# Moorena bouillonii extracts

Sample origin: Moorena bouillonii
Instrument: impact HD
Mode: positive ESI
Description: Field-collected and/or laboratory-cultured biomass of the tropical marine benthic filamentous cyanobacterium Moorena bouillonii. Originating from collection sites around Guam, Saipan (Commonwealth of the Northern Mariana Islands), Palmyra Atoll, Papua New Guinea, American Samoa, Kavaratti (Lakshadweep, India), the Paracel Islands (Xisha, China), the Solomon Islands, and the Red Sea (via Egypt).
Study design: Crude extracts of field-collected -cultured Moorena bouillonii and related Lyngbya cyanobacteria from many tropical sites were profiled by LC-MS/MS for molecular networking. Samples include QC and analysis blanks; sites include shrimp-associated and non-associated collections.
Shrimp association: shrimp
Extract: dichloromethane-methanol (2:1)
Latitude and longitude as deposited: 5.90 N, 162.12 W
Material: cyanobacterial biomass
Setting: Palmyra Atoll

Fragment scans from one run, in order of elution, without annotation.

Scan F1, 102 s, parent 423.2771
323.220	95
324.224	18
423.277	100

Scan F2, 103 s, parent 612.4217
84.997	5
100.083	71
101.086	5
116.043	7
156.116	6
157.064	5
185.061	8
200.146	75
201.150	9
228.143	100
229.147	15
240.144	37
241.147	6
312.169	16
385.263	6

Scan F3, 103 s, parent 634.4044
116.044	6
141.028	8
168.078	8
196.076	6
210.132	4
225.057	13
228.143	4
240.144	12
250.128	17
262.127	33
263.130	5
268.138	11
352.165	11
395.244	11
479.270	6
534.351	5
537.349	5
634.404	100

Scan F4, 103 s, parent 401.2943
100.083	100
101.086	9
200.146	42
201.149	5
228.143	30
229.146	4

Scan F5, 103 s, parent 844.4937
104.042	23
156.080	9
182.098	17
213.143	12
244.119	7
272.116	11
313.236	60
314.240	10
357.172	100
358.175	21
405.140	29
423.275	7
440.344	10
484.277	77
485.279	25
525.401	7
532.245	17
533.248	6

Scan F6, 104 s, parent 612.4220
84.997	6
100.083	83
101.086	6
116.043	11
146.095	3
156.116	5
157.063	5
185.061	7
200.146	80
201.149	10
228.143	100
229.146	15
240.144	39
241.148	6
312.170	12
385.262	7

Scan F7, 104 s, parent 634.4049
116.043	6
141.028	8
168.078	11
196.076	4
210.131	5
225.057	9
228.144	4
240.144	11
250.127	18
262.128	35
263.130	5
268.138	11
352.164	9
395.244	11
479.268	6
534.349	5
537.350	6
634.404	100

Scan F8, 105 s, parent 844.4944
104.042	15
156.079	16
182.097	18
213.143	20
272.117	14
313.238	51
314.237	13
357.173	100
358.176	25
401.292	8
405.141	29
406.140	8
423.277	8
440.343	21
484.276	86
485.280	27
532.246	19
844.494	8

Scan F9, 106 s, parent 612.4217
84.997	7
100.083	86
101.086	5
116.044	8
156.116	5
157.063	6
185.061	9
200.146	85
201.149	10
228.143	100
229.147	12
240.144	38
241.150	5
312.169	18
385.263	7

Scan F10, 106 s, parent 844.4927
104.042	19
156.079	12
182.097	16
213.141	19
272.116	15
274.189	9
313.238	61
314.242	13
357.172	100
358.176	21
405.141	42
406.142	11
440.342	11
444.188	10
484.276	77
485.280	22
532.245	17
571.296	15

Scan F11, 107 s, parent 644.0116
100.083	52
118.961	5
156.115	18
191.028	6
200.146	51
201.149	5
228.143	100
229.146	8
239.075	13
240.144	12
366.183	9
385.269	5
423.277	4
493.284	11
602.029	8
611.127	8
622.035	5
644.010	9

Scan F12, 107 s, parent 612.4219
84.997	7
100.083	88
101.086	7
116.044	8
156.116	7
157.063	7
185.061	7
200.146	77
201.150	9
210.131	4
228.143	100
229.146	17
240.144	35
241.147	7
312.170	16
313.172	3
385.263	7

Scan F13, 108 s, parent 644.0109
100.082	46
156.117	12
200.145	60
201.151	8
210.132	8
224.150	11
228.143	100
229.150	10
239.072	6
240.140	12
346.130	5
366.179	9
417.292	6
493.281	4
602.020	14
611.124	10
622.029	9
644.012	18

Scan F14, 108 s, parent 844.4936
104.042	21
156.079	22
182.098	28
213.143	15
272.114	13
274.188	16
313.237	59
357.172	100
358.177	20
405.142	41
406.144	11
444.191	23
484.275	87
485.282	30
532.243	23
571.294	18
572.296	10
844.493	16

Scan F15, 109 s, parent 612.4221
84.998	6
100.083	83
101.086	6
116.043	9
156.116	6
157.063	7
185.061	6
200.146	80
201.149	11
210.132	9
228.143	100
229.146	12
240.144	36
241.147	5
312.169	16
385.262	6

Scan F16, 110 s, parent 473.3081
137.021	100
138.022	6
184.022	5
204.083	52
205.087	5
286.131	14
308.112	7
309.116	3
413.286	6
441.279	4

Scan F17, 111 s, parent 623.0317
287.935	4
289.931	6
331.944	12
351.951	8
353.948	4
373.957	4
393.964	21
395.960	5
413.970	12
415.967	11
455.983	18
457.979	6
475.990	20
477.985	33
540.005	86
541.008	10
558.016	29
623.032	100

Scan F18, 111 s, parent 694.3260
198.041	1
213.053	1
215.069	1
241.048	2
455.136	3
456.138	2
576.226	3
608.253	5
622.032	1
662.300	34
663.303	16
664.297	4
666.333	1
694.327	100

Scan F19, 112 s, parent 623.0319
125.966	4
269.924	4
287.935	4
289.932	8
331.944	11
351.951	8
353.947	4
393.963	21
413.971	13
415.966	14
455.983	19
457.979	6
475.990	22
477.986	35
540.004	94
541.005	10
558.015	30
623.031	100

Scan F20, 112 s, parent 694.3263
576.225	4
577.230	1
608.250	5
609.253	2
662.299	36
663.302	15
664.306	3
694.326	100

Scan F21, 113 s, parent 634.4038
168.079	6
210.131	27
225.057	30
232.116	7
250.126	14
260.113	11
262.127	18
278.123	12
350.147	5
352.164	30
353.169	5
378.180	33
379.183	7
479.267	16
480.271	7
505.282	15
632.388	86
634.403	100

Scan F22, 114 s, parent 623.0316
269.924	4
289.930	6
291.926	4
331.944	12
333.940	4
351.951	8
353.945	4
393.964	20
413.970	12
415.966	12
455.983	16
457.979	6
475.990	20
477.985	33
540.004	88
541.008	11
558.015	30
623.032	100

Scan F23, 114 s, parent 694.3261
576.226	3
577.229	2
608.247	4
609.255	1
662.299	40
663.303	16
664.302	4
694.326	100

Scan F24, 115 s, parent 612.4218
84.997	11
100.082	24
155.049	5
156.116	9
157.063	6
185.061	13
196.078	3
200.146	11
210.131	100
211.135	12
228.143	15
240.145	5
312.169	26
313.172	7

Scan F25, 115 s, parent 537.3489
100.083	13
141.028	34
168.078	42
169.080	5
178.063	7
196.075	15
200.144	6
228.142	8
250.127	49
251.129	8
268.138	29
269.143	4
295.189	3
395.245	20
396.247	8
437.292	14
438.299	4
537.348	100

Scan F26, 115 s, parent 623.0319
269.924	4
289.930	6
329.948	4
331.944	11
351.951	7
353.945	4
393.964	20
413.971	14
415.966	12
455.983	18
457.979	5
475.990	21
477.985	35
478.984	4
540.004	88
541.007	9
558.015	28
623.032	100

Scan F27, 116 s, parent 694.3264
487.196	1
576.222	4
577.227	2
608.253	4
609.256	1
662.299	40
663.304	16
664.302	5
694.326	100

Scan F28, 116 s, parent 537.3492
100.083	11
141.028	35
168.078	24
169.085	5
178.064	8
196.075	15
200.148	6
228.146	6
250.126	38
251.129	6
268.139	31
269.142	3
295.187	4
395.243	16
396.249	4
437.291	13
438.302	5
537.348	100

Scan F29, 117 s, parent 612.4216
84.997	11
100.083	23
155.047	4
156.116	10
157.063	9
185.061	11
200.146	8
210.131	100
211.135	12
228.142	9
284.174	3
310.155	4
312.170	25
313.172	8

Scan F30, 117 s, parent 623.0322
184.023	5
269.924	4
289.932	6
329.948	4
331.944	11
351.951	8
353.946	4
393.964	20
413.971	14
415.967	14
455.983	18
457.979	6
475.991	20
477.987	36
540.004	88
541.006	11
558.015	31
623.032	100

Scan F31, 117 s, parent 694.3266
576.222	4
577.230	2
608.251	5
609.255	2
662.299	39
663.303	16
664.302	5
665.300	1
694.326	100

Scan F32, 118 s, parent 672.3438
88.044	27
159.058	100
273.136	19
274.088	80
330.117	86
331.121	20
348.127	50
357.129	63
413.159	29
431.169	29
463.196	60
529.281	63
530.284	19
569.278	20
612.319	51
644.346	53
645.352	24
672.339	33

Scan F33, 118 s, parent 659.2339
123.091	43
159.071	74
161.067	17
173.016	16
198.040	100
213.052	20
215.068	91
359.112	82
360.113	17
361.109	30
387.106	49
397.093	39
415.104	55
455.136	18
601.190	95
602.196	25
603.187	38
659.236	17

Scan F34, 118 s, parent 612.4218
84.996	10
100.083	24
155.047	10
156.115	14
157.063	11
182.134	3
183.044	7
185.060	16
200.145	5
210.131	100
211.135	13
228.142	6
284.172	6
310.152	5
312.170	40
313.172	8

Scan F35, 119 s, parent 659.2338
123.091	45
159.071	39
198.040	100
201.014	20
213.053	15
215.066	73
359.111	70
360.114	15
361.109	18
387.107	28
389.104	14
397.093	27
415.104	46
455.139	13
601.192	72
602.195	22
603.189	35
659.235	15

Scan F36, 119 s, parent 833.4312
134.072	3
138.066	26
194.100	4
247.077	4
321.129	4
349.129	11
350.130	4
377.125	12
378.125	8
472.204	7
503.245	4
559.273	100
560.276	40
561.279	10
587.269	33
588.271	16
589.284	4
688.316	7

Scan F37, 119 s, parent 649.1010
405.050	6
406.054	5
454.102	60
455.104	12
456.100	22
457.102	4
611.125	100
612.128	29
613.124	41
614.125	15
615.123	4
647.103	8
649.101	7

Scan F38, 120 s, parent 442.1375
166.012	4
184.022	10
234.038	8
252.049	3
406.161	100
407.164	19
408.157	5
442.134	4

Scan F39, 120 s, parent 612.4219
84.997	16
100.083	20
101.085	3
103.011	5
155.047	7
156.116	15
157.064	16
166.066	3
183.044	6
185.061	22
200.147	9
210.131	100
211.134	15
228.142	9
284.172	6
312.170	39
313.170	6

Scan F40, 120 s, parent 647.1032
239.073	4
366.180	3
391.034	4
405.049	5
406.055	3
454.102	62
455.106	14
456.098	22
457.098	3
611.127	100
612.129	27
613.124	41
614.128	9
647.102	10

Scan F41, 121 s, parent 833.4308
134.073	4
138.067	25
247.077	4
321.132	4
349.127	14
366.157	4
377.125	14
378.130	4
398.183	5
472.199	5
503.245	5
559.273	100
560.275	36
561.276	13
587.268	37
588.273	13
688.317	8
689.317	4

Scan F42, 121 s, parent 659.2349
123.091	35
159.071	45
161.070	13
173.018	14
198.040	100
199.040	13
213.052	18
215.068	73
241.049	13
359.112	63
361.109	15
387.108	32
397.094	32
415.105	40
601.192	88
602.198	15
603.190	23
659.239	15

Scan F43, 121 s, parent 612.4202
84.997	15
100.082	29
101.084	4
103.011	4
155.047	12
156.116	26
157.064	15
183.044	6
185.060	27
200.146	14
210.132	100
211.135	15
228.143	7
282.156	4
284.171	6
310.152	9
312.170	50
313.171	12

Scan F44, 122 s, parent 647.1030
239.073	3
391.034	4
405.050	6
406.053	3
412.088	3
454.102	62
455.105	13
456.099	21
457.104	4
611.125	100
612.128	27
613.123	32
614.126	8
647.104	9

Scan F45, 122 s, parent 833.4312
138.067	32
194.098	4
247.075	5
321.132	3
349.128	13
350.133	3
377.123	17
378.129	4
472.202	5
503.245	4
559.273	100
560.275	35
561.277	9
587.268	34
588.271	14
589.269	4
688.318	7
689.316	3

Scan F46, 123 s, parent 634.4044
184.022	4
210.131	17
211.136	8
223.038	7
225.058	40
226.061	4
232.115	8
260.110	4
350.148	5
352.164	37
353.167	5
378.181	16
479.271	25
480.272	7
505.283	7
537.348	4
632.386	37
634.403	100

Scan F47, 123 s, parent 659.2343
123.091	35
159.072	45
180.025	16
198.040	100
201.016	16
213.052	17
215.068	90
241.051	21
359.110	76
360.114	17
387.108	27
397.093	20
415.104	64
416.104	15
601.191	69
602.195	29
603.192	44
659.242	18

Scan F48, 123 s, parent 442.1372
184.024	8
212.054	3
220.027	5
234.041	15
235.049	6
252.053	4
308.081	5
378.125	4
406.160	100
407.161	18
408.157	7
440.121	10
442.133	9

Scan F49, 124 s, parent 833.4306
138.067	33
194.100	4
247.074	4
321.133	5
349.126	16
350.129	5
377.123	19
378.126	5
398.181	4
472.201	5
559.272	100
560.275	37
561.274	11
587.269	34
588.270	12
589.268	5
688.319	8
689.318	4

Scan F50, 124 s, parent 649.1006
239.072	4
268.137	3
366.180	5
391.029	4
405.053	4
454.101	57
455.105	14
456.097	20
457.104	5
532.369	5
537.349	8
550.382	8
611.125	100
612.130	31
613.123	37
614.121	10
647.104	10
649.099	6

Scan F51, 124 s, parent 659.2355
123.091	38
159.070	43
161.069	11
198.039	100
199.044	13
215.068	68
359.110	69
360.112	15
361.109	12
387.106	26
389.104	16
397.089	23
415.103	43
455.138	15
601.192	66
602.198	24
603.185	37
659.234	22

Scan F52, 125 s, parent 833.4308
138.067	35
139.070	4
247.075	4
349.128	17
366.155	4
377.125	17
378.125	4
398.183	5
472.203	7
541.260	4
559.273	100
560.277	36
561.276	12
587.268	33
588.271	17
589.279	6
688.317	8
689.319	4

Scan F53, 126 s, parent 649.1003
239.077	5
248.021	4
250.130	4
366.181	4
391.039	4
405.045	5
454.102	67
455.106	13
456.099	19
532.368	7
537.347	7
550.383	8
611.126	100
612.129	24
613.123	43
614.126	12
647.101	9
649.099	6

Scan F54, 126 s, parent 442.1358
184.021	6
234.038	12
235.047	4
308.082	5
378.124	3
406.159	100
407.162	17
408.162	7
440.119	11
442.136	8

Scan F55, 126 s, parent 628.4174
100.083	22
153.973	15
156.115	6
166.010	26
171.081	7
171.985	33
184.023	100
185.025	9
186.021	7
200.018	36
200.147	18
210.132	15
228.143	33
326.185	10
365.055	19
383.065	45
384.068	12
625.036	7

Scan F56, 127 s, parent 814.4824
104.042	54
128.081	18
137.108	22
156.080	78
182.098	39
213.143	41
258.192	93
259.195	18
345.116	39
385.299	58
386.301	15
430.175	80
431.178	29
470.355	24
557.278	100
558.281	40
711.414	17
814.484	41

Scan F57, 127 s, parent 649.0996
239.074	5
366.180	4
395.244	4
405.050	6
406.052	3
454.101	62
455.102	14
456.100	17
457.100	4
532.368	5
537.347	8
550.377	9
611.126	100
612.129	28
613.123	43
614.125	11
647.099	11
649.102	4

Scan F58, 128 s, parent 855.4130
154.102	2
156.081	3
210.130	6
228.150	2
286.198	3
357.175	3
413.289	3
682.305	4
811.386	12
812.384	7
813.394	3
852.462	4
855.411	100

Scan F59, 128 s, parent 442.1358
121.039	5
156.117	5
184.026	6
220.025	12
234.041	21
235.046	7
252.051	9
255.066	5
256.059	7
301.143	7
307.090	9
404.141	7
405.145	5
406.159	100
407.160	20
408.154	8
440.122	55

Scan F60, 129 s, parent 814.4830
100.083	17
104.042	48
128.081	15
137.109	18
156.079	73
182.098	41
213.142	35
258.192	100
259.193	16
345.118	32
385.299	68
430.174	84
431.179	30
470.354	21
499.257	21
557.278	100
558.282	33
814.484	36
